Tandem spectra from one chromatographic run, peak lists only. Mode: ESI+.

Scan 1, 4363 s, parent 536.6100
149.0448 17
281.0511 20
297.3351 6
299.0618 41
359.0287 7
415.0367 21
417.8578 8
476.8706 18
536.6125 999

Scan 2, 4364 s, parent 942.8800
356.2343 58
589.7726 73
591.6993 68
603.7079 119
604.8311 38
605.6667 83
615.7969 61
617.7260 207
618.7504 48
619.7650 97
629.6814 114
630.7090 57
631.7211 114
632.7911 30
641.6906 110
643.7349 307
645.7681 76
655.9072 55
656.7471 158
657.7578 410
658.7495 458
659.7434 471
660.8409 75
683.7937 32
684.8033 178
685.7464 281
686.7505 66
814.1133 46
815.2025 30
882.3884 37
883.2269 37
907.1865 57
908.0380 92
924.1952 274
925.2542 526
926.0697 999

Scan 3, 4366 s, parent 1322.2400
434.7190 76
531.5795 116
618.6885 99
649.7354 163
650.5400 131
673.9816 65
679.9211 97
687.1920 246
706.8088 77
709.9519 111
717.6703 338
723.7203 97
733.0515 256
735.7319 154
744.9182 217
745.5961 113
746.8966 79
753.6401 110
760.1295 84
784.7362 144
811.9822 71
952.9104 93
972.0626 93
1067.7455 304
1086.3414 63
1235.5900 61
1248.4417 148
1261.9958 72
1276.2921 73
1281.0930 108
1286.5879 206
1288.6399 106
1291.8334 404
1304.2792 497
1305.0568 80
1322.2568 999

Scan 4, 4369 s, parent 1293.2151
482.3492 166
577.8873 67
640.7646 190
650.5452 286
651.6199 76
664.6639 230
680.8204 411
688.0488 98
699.5363 186
706.6924 449
708.4836 64
716.7917 345
729.6449 129
731.7095 259
732.8811 149
745.1392 146
759.9464 151
787.6232 114
848.9836 101
900.9517 118
925.0146 193
976.4402 101
1010.2379 84
1041.7344 69
1045.0919 122
1100.1670 139
1140.1938 132
1161.9077 269
1180.5331 82
1193.4963 211
1201.4374 65
1250.4932 124
1253.5035 107
1257.6572 175
1263.2141 295
1275.5526 999

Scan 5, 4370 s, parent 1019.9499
243.2874 30
257.2439 32
301.3360 31
355.4167 28
363.3876 40
369.3843 999
595.7440 36
627.6778 27
635.7855 57
637.7307 49
649.8030 175
651.6938 463
663.7706 81
677.7891 54
689.8345 205
691.8400 52
695.8611 31
697.7559 111
703.8577 113
705.8053 39
717.8844 93
719.7714 31
723.9500 84
731.8772 252
735.9296 37
737.8844 367
743.8734 182
757.8241 98
759.9963 34
771.8876 50
785.9318 52
799.9957 44
811.9832 68
853.9781 34
908.1416 31
1002.0197 115

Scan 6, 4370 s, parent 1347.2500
93.9373 50
115.9246 59
219.7914 53
295.8518 61
337.2197 70
466.2722 58
473.1583 59
742.5898 971
743.5926 133
744.5921 147
784.6370 466
785.6391 999
786.6415 720
879.5502 72
1098.1924 67
1157.7698 219
1162.0383 76
1261.3756 64
1268.9751 96

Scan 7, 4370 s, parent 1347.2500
603.8208 26
662.8861 17
664.9299 12
708.7869 17
730.7443 18
733.7729 16
736.8987 21
742.7376 999
743.8212 227
744.7709 54
745.7745 18
760.6104 13
761.7648 13
762.8822 17
771.6932 13
772.7935 15
776.7667 12
784.7728 587
785.8475 893
786.7643 611
787.5955 38
794.1058 16
825.9637 15
981.2212 17
1065.3619 17
1068.1611 15
1083.0718 13
1092.1825 19
1107.0765 29
1161.5845 12
1194.7516 16
1203.1404 28
1287.6295 12
1329.4236 85
1330.5042 15
1331.4354 17

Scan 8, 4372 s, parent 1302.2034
500.5522 19
502.6635 27
601.5419 16
606.9777 18
638.6543 29
644.7514 31
656.6144 17
658.6949 56
680.7566 19
687.6080 42
698.7300 23
700.6865 284
714.7540 42
715.8333 118
718.8049 28
729.4829 21
730.6357 16
732.6348 33
741.8143 33
742.7564 999
743.7040 59
848.8195 38
884.2817 65
898.9913 62
938.4319 18
963.9005 16
965.4152 38
1020.8248 31
1039.0728 20
1062.8636 36
1185.6974 37
1229.4139 16
1252.9858 31
1267.1880 47
1285.1182 89
1286.4000 84

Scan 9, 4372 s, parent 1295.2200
392.1735 98
605.7865 127
622.4614 159
629.7225 56
650.6485 134
651.9502 155
689.8138 80
692.8022 380
708.7534 999
712.7767 89
734.8414 203
736.6914 117
799.7610 155
828.1665 150
833.9391 105
875.9457 112
895.4913 74
957.1429 62
993.1328 110
1011.1210 95
1014.5342 76
1028.9535 102
1040.9945 110
1041.8660 305
1043.0580 299
1091.2548 117
1099.1263 75
1110.2766 89
1118.4702 157
1189.2825 108
1215.3062 115
1221.9025 98
1263.5703 81
1266.3838 117
1276.9435 145
1277.5601 476

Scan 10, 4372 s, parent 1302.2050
586.6859 63
606.4335 61
657.6379 56
658.6398 55
659.7291 250
660.7875 76
663.8236 135
673.8536 118
687.7903 252
697.3407 55
699.8244 102
701.7076 112
712.6584 94
713.6436 234
714.7572 999
715.7886 813
716.6567 180
717.7216 74
728.7792 68
731.7343 107
740.7166 102
741.7355 467
742.7874 653
743.7570 401
911.1592 110
998.2449 157
1031.9498 66
1037.1132 56
1108.1392 52
1116.1698 83
1172.3936 119
1201.5175 49
1244.4189 136
1270.6512 50
1284.4882 583
1285.6259 159

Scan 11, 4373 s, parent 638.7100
296.3310 21
297.3341 29
298.3381 6
310.3476 9
311.3498 13
324.3622 227
325.3658 328
326.3690 77
328.3569 28
329.3607 35
330.3637 7
338.3770 11
339.3810 12
352.3935 201
353.3969 334
354.4001 92
356.3885 22
357.3918 35
358.3947 11
380.4247 14
381.4284 26
382.4303 9
619.6946 241
620.6981 197
638.7084 999

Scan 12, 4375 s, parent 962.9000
549.6158 36
550.6713 74
551.6508 50
577.0430 18
577.6809 258
578.6305 617
579.6277 429
580.7002 24
603.6509 27
604.6754 89
605.6962 223
606.6763 441
607.6583 393
608.6260 21
631.7458 19
632.7689 47
633.6956 104
634.6896 192
635.6788 166
659.7876 124
660.7386 489
661.7269 771
662.7249 928
663.7235 999
664.6810 22
679.8015 17
687.8186 102
688.7477 428
689.7593 535
690.8289 47
691.7829 53
716.9657 42
717.7964 48
928.0637 25
945.1172 134
946.0432 600

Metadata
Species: Homo sapiens
MS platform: LTQ Orbitrap Velos
Treatment: icMERS-CoV infection
Material: primary human airway epithelial cells
Time: 12 h
Extract: MPLEx chloroform/methanol, lipid phase
Method: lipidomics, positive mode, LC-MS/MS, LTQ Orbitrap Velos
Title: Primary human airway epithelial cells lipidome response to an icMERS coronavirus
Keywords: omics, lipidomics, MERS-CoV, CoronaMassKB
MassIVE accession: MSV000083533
